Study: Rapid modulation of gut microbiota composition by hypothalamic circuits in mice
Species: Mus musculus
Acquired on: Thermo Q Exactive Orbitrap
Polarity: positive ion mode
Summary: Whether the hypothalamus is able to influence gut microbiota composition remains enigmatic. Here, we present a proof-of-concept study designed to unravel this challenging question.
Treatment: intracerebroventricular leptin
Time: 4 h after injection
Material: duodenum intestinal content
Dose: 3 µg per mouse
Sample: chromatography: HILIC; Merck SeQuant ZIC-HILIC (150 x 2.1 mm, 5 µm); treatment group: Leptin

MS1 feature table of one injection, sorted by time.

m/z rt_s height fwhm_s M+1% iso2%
161.1365 420 5.5e4 23 - -
86.0234 420 3.9e4 32 - -
60.0446 423 1.1e6 59 - -
531.3094 423 9.7e5 13 29 -
154.0861 423 5.8e5 19 - -
70.0651 423 1.9e5 13 - -
514.2825 423 1.7e5 13 - -
85.0671 423 1.6e5 121 - -
84.0442 423 8.8e4 39 - -
220.0637 423 4.7e4 26 - -
496.2710 423 4.5e4 23 - -
379.2949 427 1.2e6 13 - -
344.2063 427 1.0e6 10 - -
376.2256 427 1.0e6 10 16 -
90.0913 427 7.5e5 98 - -
332.2434 427 5.5e5 13 - -
144.1018 427 4.5e5 16 - -
210.1487 427 4.1e5 10 - -
302.1956 427 4.0e5 13 - -
132.1382 427 2.3e5 13 - -
154.0610 427 8.0e4 29 - -
199.1805 427 7.7e4 59 - -
489.3070 427 5.2e4 29 - -
185.1284 427 4.9e4 16 - -
88.0756 430 1.2e6 13 - -
129.1102 430 1.1e6 13 - -
342.2382 430 9.3e5 16 16 -
549.3201 430 7.9e5 13 32 -
313.1541 430 5.9e5 13 - -
202.1437 430 5.3e5 13 - -
429.3067 430 4.4e5 23 26 -
310.1467 430 4.1e5 13 21 -
824.5790 430 3.1e5 13 - -
186.1488 430 2.6e5 13 - -
165.1021 430 2.0e5 26 - -
377.2795 430 1.8e5 10 - -
785.5796 430 1.7e5 10 - -
174.1124 430 1.5e5 20 - -
206.0845 430 1.4e5 26 - -
364.2223 430 1.3e5 16 - -
110.5213 430 5.4e4 23 - -
71.0490 430 4.5e4 16 - -
264.1261 433 1.3e6 13 - -
230.1384 433 9.2e5 13 12 -
288.1914 433 6.6e5 13 - -
88.0392 433 5.0e5 62 - -
158.0963 433 4.3e5 13 - -
67.0418 433 3.5e5 69 - -
188.1264 433 3.3e5 13 - -
170.0963 433 3.1e5 13 - -
156.1382 433 2.9e5 23 - -
72.0808 433 2.4e5 16 - -
473.2789 433 2.1e5 13 - -
60.0810 433 1.1e5 26 - -
113.0344 433 1.0e5 81 - -
76.0393 433 9.8e4 98 - -
373.2441 433 9.4e4 23 - -
142.0862 433 9.3e4 49 - -
173.0920 433 8.9e4 42 - -
416.3001 433 7.4e4 13 - -
228.1956 433 6.5e4 42 - -
224.1278 433 6.4e4 36 - -
300.2011 433 5.5e4 32 - -
414.2344 433 4.8e4 16 - -
176.1134 433 3.8e4 92 - -
95.0562 433 3.4e4 23 - -
350.1010 436 1.3e6 10 - -
102.0661 436 8.9e5 75 - -
836.5428 436 5.3e5 10 46 -
79.0291 436 5.2e5 20 - -
475.2915 436 3.7e5 13 - -
497.1332 436 3.7e5 16 - -
800.5795 436 2.7e5 19 - -
138.0912 436 2.2e5 23 - -
514.1598 436 1.9e5 10 - -
61.0286 436 1.7e5 39 - -
129.1021 436 1.4e5 19 - -
346.2331 436 1.2e5 13 - -
515.2838 436 8.5e4 36 - -
140.0705 436 6.7e4 23 - -
170.1174 436 6.4e4 29 - -
185.1647 436 5.6e4 42 - -
158.1175 436 5.6e4 39 - -
378.2381 440 1.5e6 13 20 -
118.1225 440 1.2e6 23 5 -
174.1487 440 2.6e5 19 - -
814.5534 440 1.5e5 19 - -
130.0499 440 1.2e5 62 - -
213.1597 440 1.1e5 23 - -
290.1595 440 9.2e4 13 - -
180.1017 440 6.8e4 55 - -
62.0369 440 5.1e4 42 - -
115.0501 440 4.6e4 95 - -
126.0660 440 3.9e4 42 - -
117.0738 440 3.4e4 16 - -
235.1108 443 1.1e6 19 10 -
270.0847 443 9.3e5 13 - -
346.3312 443 3.6e5 13 - -
162.0581 443 3.0e5 45 - -
410.2094 443 2.2e5 13 - -
96.0807 443 1.9e5 16 - -
152.0497 443 1.5e5 39 - -
369.3509 443 1.1e5 19 - -
786.5260 443 1.1e5 13 - -
170.0923 443 1.1e5 26 - -
99.0916 443 1.0e5 16 - -
388.2534 443 9.8e4 65 - -
197.0921 443 9.6e4 16 - -
164.0739 443 9.4e4 16 - -
111.0553 443 9.0e4 55 - -
225.0980 443 7.2e4 42 - -
92.0368 443 7.2e4 39 - -
150.0383 443 6.9e4 29 - -
168.1230 443 6.6e4 36 - -
149.0459 443 6.0e4 39 - -
195.1130 443 3.2e4 36 - -
258.1080 446 9.6e5 13 - -
219.1364 446 5.7e5 16 - -
210.1122 446 4.7e5 13 - -
159.0650 446 4.3e5 13 - -
85.0280 446 3.9e5 23 - -
170.0810 446 3.4e5 16 - -
112.0505 446 3.3e5 13 - -
505.1922 446 2.6e5 13 - -
461.2778 446 1.7e5 16 - -
187.1077 446 1.3e5 19 - -
528.3750 446 1.0e5 26 - -
220.0999 446 9.2e4 23 - -
439.2907 446 9.1e4 13 - -
81.0642 446 6.4e4 72 - -
186.9810 446 4.2e4 32 - -
124.0522 446 3.5e4 32 - -
311.1595 449 8.6e5 13 - -
222.0971 449 8.4e5 13 - -
218.1299 449 6.6e5 13 - -
152.0705 449 6.6e5 13 - -
204.0865 449 5.9e5 13 - -
67.0418 449 4.4e5 23 - -
128.0818 449 2.0e5 19 - -
215.1387 449 1.9e5 16 - -
218.0510 449 1.9e5 13 - -
218.1213 449 1.7e5 13 - -
501.2660 449 1.3e5 26 - -
136.0756 449 1.2e5 20 - -
83.0694 449 1.0e5 20 - -
80.0368 449 5.7e4 42 - -
128.1439 449 3.7e4 36 - -
84.0573 453 1.2e6 29 - -
279.0795 453 7.7e5 13 - -
196.0968 453 6.1e5 13 - -
79.0290 453 5.5e5 16 - -
122.0963 453 4.9e5 45 10 -
267.1447 453 3.7e5 10 - -
246.1698 453 3.1e5 19 - -
171.1490 453 2.6e5 62 - -
158.1539 453 2.6e5 13 - -
387.2596 453 2.2e5 13 - -
540.3751 453 1.8e5 26 - -
380.2174 453 1.7e5 10 - -
126.0549 453 1.7e5 16 - -
395.2898 453 1.6e5 10 - -
81.0476 453 1.5e5 19 - -
808.5831 453 1.2e5 16 - -
810.5981 453 1.2e5 29 - -
526.3589 453 1.0e5 23 - -
110.5217 453 9.2e4 36 - -
82.0526 453 8.8e4 98 - -
226.1072 453 8.8e4 23 - -
83.0720 453 8.5e4 85 - -
182.0812 453 7.8e4 13 - -
98.0964 453 7.1e4 19 - -
294.2271 453 5.5e4 68 - -
68.0496 453 5.2e4 49 - -
97.0396 453 5.1e4 36 - -
168.0766 453 5.0e4 36 - -
270.1333 453 3.1e4 19 - -
130.1226 456 1.5e6 16 - -
88.1120 456 1.5e6 39 7 -
118.0861 456 1.0e6 49 5 -
362.2100 456 8.2e5 13 19 -
494.3600 456 6.2e5 10 - -
73.0761 456 4.4e5 13 - -
124.0757 456 3.5e5 13 - -
141.1133 456 3.3e5 39 - -
86.0599 456 2.4e5 65 - -
514.3598 456 2.2e5 26 38 -
374.2534 456 2.1e5 10 - -
168.0653 456 2.1e5 26 - -
532.2939 456 2.0e5 13 - -
103.9551 456 1.3e5 58 - -
148.0968 456 1.2e5 19 - -
332.2173 456 1.2e5 13 - -
67.0292 456 8.5e4 88 - -
89.5066 456 8.3e4 71 - -
180.9897 456 6.2e4 32 - -
787.6019 456 6.0e4 39 - -
212.1492 456 5.3e4 39 - -
476.3065 456 4.9e4 36 - -
181.9882 456 4.9e4 36 - -
107.0603 456 4.5e4 55 - -
415.2909 459 1.2e6 26 21 -
792.5527 459 1.2e6 13 - -
304.2114 459 9.9e5 13 - -
60.0446 459 9.4e5 16 - -
538.4021 459 5.5e5 10 - -
182.0481 459 4.5e5 13 - -
70.0652 459 3.4e5 26 - -
72.0808 459 2.9e5 32 - -
218.1035 459 2.2e5 10 - -
97.0885 459 1.6e5 19 - -
232.1674 459 1.3e5 13 - -
83.0706 459 1.1e5 68 - -
130.0612 459 8.0e4 32 - -
110.0600 459 7.9e4 19 - -
214.1438 459 6.2e4 23 - -
200.1280 459 4.8e4 16 - -
267.1712 459 4.2e4 55 - -
128.0705 459 4.0e4 36 - -
102.0913 462 1.1e6 13 - -
144.1019 462 1.1e6 16 - -
142.0263 462 6.2e5 13 - -
796.5833 462 5.5e5 13 - -
159.1493 462 3.5e5 13 - -
88.0868 462 3.0e5 13 - -
486.3284 462 1.9e5 23 - -
127.0866 462 8.1e4 62 - -
83.0578 466 1.4e6 36 - -
413.2752 466 1.2e6 13 - -
508.3390 466 6.5e5 16 - -
376.2222 466 6.0e5 16 - -
784.5834 466 5.6e5 23 - -
348.1940 466 3.6e5 13 - -
495.2948 466 2.7e5 10 - -
60.0806 466 2.4e5 29 - -
141.1023 466 2.2e5 19 - -
459.3174 466 1.5e5 13 - -
288.1799 466 1.4e5 16 - -
179.0637 466 9.7e4 65 - -
152.1071 466 8.7e4 26 - -
159.1243 466 8.7e4 29 - -
113.0708 466 7.9e4 45 - -
132.5311 466 7.6e4 19 - -
123.0853 466 7.2e4 52 - -
116.0818 466 5.7e4 23 - -
468.3064 469 1.1e6 10 - -
188.1278 469 9.3e5 13 - -
146.1174 469 6.4e5 23 - -
204.1229 469 3.3e5 16 - -
204.0864 469 2.8e5 13 - -
447.2621 469 2.3e5 13 - -
101.0709 469 2.0e5 62 - -
154.0861 469 1.9e5 23 - -
371.3252 469 1.7e5 16 - -
131.5334 469 1.3e5 49 - -
111.0201 469 1.2e5 42 - -
344.2272 469 1.0e5 62 - -
106.0525 469 9.4e4 72 - -
421.2435 469 9.2e4 33 - -
440.2766 472 1.3e6 10 - -
110.0200 472 1.1e6 58 - -
395.2898 472 6.2e5 10 - -
274.1757 472 4.2e5 16 - -
394.1792 472 4.1e5 13 - -
160.1167 472 3.8e5 16 - -
92.0025 472 2.8e5 13 - -
268.1038 472 1.8e5 23 - -
459.2622 472 1.7e5 16 - -
360.1945 472 1.7e5 23 - -
500.3438 472 1.5e5 23 - -
83.0509 472 1.4e5 62 - -
112.0756 472 1.1e5 42 - -
150.0585 472 1.0e5 23 - -
143.0816 472 9.2e4 29 - -
124.0869 472 8.7e4 29 - -
109.0223 472 8.7e4 58 - -
69.0448 472 8.4e4 36 - -
436.2804 472 8.2e4 16 - -
109.5215 472 6.9e4 65 - -
105.9534 472 6.6e4 52 - -
532.3137 472 6.2e4 29 - -
93.0447 472 5.7e4 78 - -
68.0451 472 5.0e4 26 - -
88.0756 475 1.5e6 42 - -
343.2949 475 1.1e6 13 - -
182.9850 475 1.1e6 42 - -
90.0913 475 9.6e5 55 7 -
496.3756 475 7.7e5 10 - -
449.2748 475 5.8e5 13 - -
116.0705 475 5.7e5 65 - -
141.1134 475 5.5e5 20 - -
64.0159 475 5.2e5 26 - -
96.0807 475 4.8e5 13 - -
105.0423 475 4.0e5 26 - -
70.0652 475 3.5e5 23 - -
138.0912 475 3.4e5 16 - -
546.3288 475 3.2e5 16 - -
290.1955 475 3.2e5 13 - -
185.1284 475 2.9e5 19 - -
120.0807 475 2.8e5 13 - -
542.3548 475 2.0e5 10 - -
102.1277 475 1.5e5 33 - -
122.0270 475 1.5e5 46 - -
145.9856 475 1.3e5 13 - -
184.9854 475 1.2e5 42 - -
130.5333 475 1.2e5 26 - -
145.1334 475 1.2e5 62 - -
197.0008 475 1.2e5 46 - -
83.0668 475 1.1e5 46 - -
152.0647 475 1.1e5 23 - -
125.0709 475 9.9e4 36 - -
432.2799 475 9.7e4 39 - -
115.0866 475 9.2e4 42 - -
151.0964 475 8.0e4 55 - -
138.9953 475 7.4e4 36 - -
226.0117 475 6.6e4 13 - -
120.0654 475 6.2e4 68 - -
141.9584 475 5.7e4 13 - -
401.2752 478 1.5e6 16 18 -
316.1749 478 1.0e6 10 - -
108.0681 478 6.9e5 92 - -
512.3435 478 4.0e5 13 - -
350.2068 478 3.5e5 36 - -
445.3014 478 3.4e5 16 30 -
433.2466 478 3.0e5 26 - -
194.1174 478 1.8e5 23 - -
79.9898 478 1.8e5 42 - -
195.1227 478 1.6e5 62 - -
80.0496 478 1.5e5 65 - -
82.0417 478 1.5e5 26 - -
100.1120 478 8.3e4 36 - -
81.0252 478 5.2e4 98 - -
792.5885 482 7.9e5 13 - -
304.1749 482 7.6e5 10 - -
130.1086 482 5.1e5 42 - -
83.0404 482 3.9e5 43 - -
334.1789 482 2.3e5 10 - -
472.3127 482 9.7e4 20 - -
473.2967 485 2.9e5 10 - -
224.0115 485 1.5e5 56 - -
152.0567 485 1.1e5 16 - -
796.5839 488 1.1e6 14 48 16
413.2753 488 9.5e5 14 - -
794.6039 488 5.4e5 14 48 -
824.6146 488 5.2e5 14 55 -
346.2330 488 5.1e5 20 22 -
217.1544 492 8.8e5 10 - -
387.2596 492 6.4e5 14 - -
768.5523 492 5.2e5 14 - -
822.6338 492 7.5e4 14 - -
768.5869 495 9.4e5 14 50 -
399.2596 495 7.1e5 13 - -
770.5673 495 4.8e5 13 - -
83.0652 495 1.4e5 17 - -
184.0722 495 1.2e5 20 - -
824.6517 495 1.1e5 13 - -
184.0649 495 9.9e4 20 - -
167.0834 499 7.4e5 10 - -
443.2861 499 1.6e5 17 - -
800.6145 502 1.0e6 20 50 -
87.3972 502 4.3e5 10 - -
166.0915 502 4.3e5 23 - -
744.5522 502 3.7e5 10 - -
189.6401 502 3.1e5 13 - -
732.5531 505 9.6e5 16 - -
336.1915 505 8.7e5 19 - -
746.6040 505 8.0e5 16 - -
215.1390 505 6.3e5 16 - -
290.1600 505 4.0e5 16 - -
815.6309 505 2.4e5 29 - -
205.1195 508 2.8e5 32 - -
359.2282 512 1.1e6 29 - -
132.0939 512 9.7e5 9 - -
429.2711 512 6.7e5 16 - -
320.1634 512 4.3e5 19 - -
442.2653 512 4.2e5 29 - -
526.3144 512 3.7e5 16 - -
530.2976 512 2.8e5 19 - -
70.0651 512 1.9e5 22 - -
530.3171 512 1.7e5 22 - -
288.1916 515 1.1e6 19 - -
74.0964 515 1.1e6 13 - -
385.2442 515 9.3e5 16 - -
263.1389 515 5.1e5 19 - -
240.1085 515 3.4e5 9 - -
92.0017 515 2.7e5 22 - -
417.2703 515 2.7e5 22 - -
85.0278 515 2.6e5 13 - -
458.2973 515 1.7e5 26 - -
197.0008 515 1.3e5 26 - -
76.0757 515 1.2e5 26 - -
134.0811 518 1.4e6 10 - -
88.0757 518 5.3e5 32 - -
144.1019 518 1.7e5 42 - -
118.0650 521 1.4e6 10 - -
88.1120 521 1.3e6 23 6 -
61.0399 521 1.2e6 43 - -
785.6517 521 9.7e5 10 - -
182.9851 521 8.2e5 32 - -
300.1913 521 7.3e5 19 - -
146.9804 521 6.2e5 22 - -
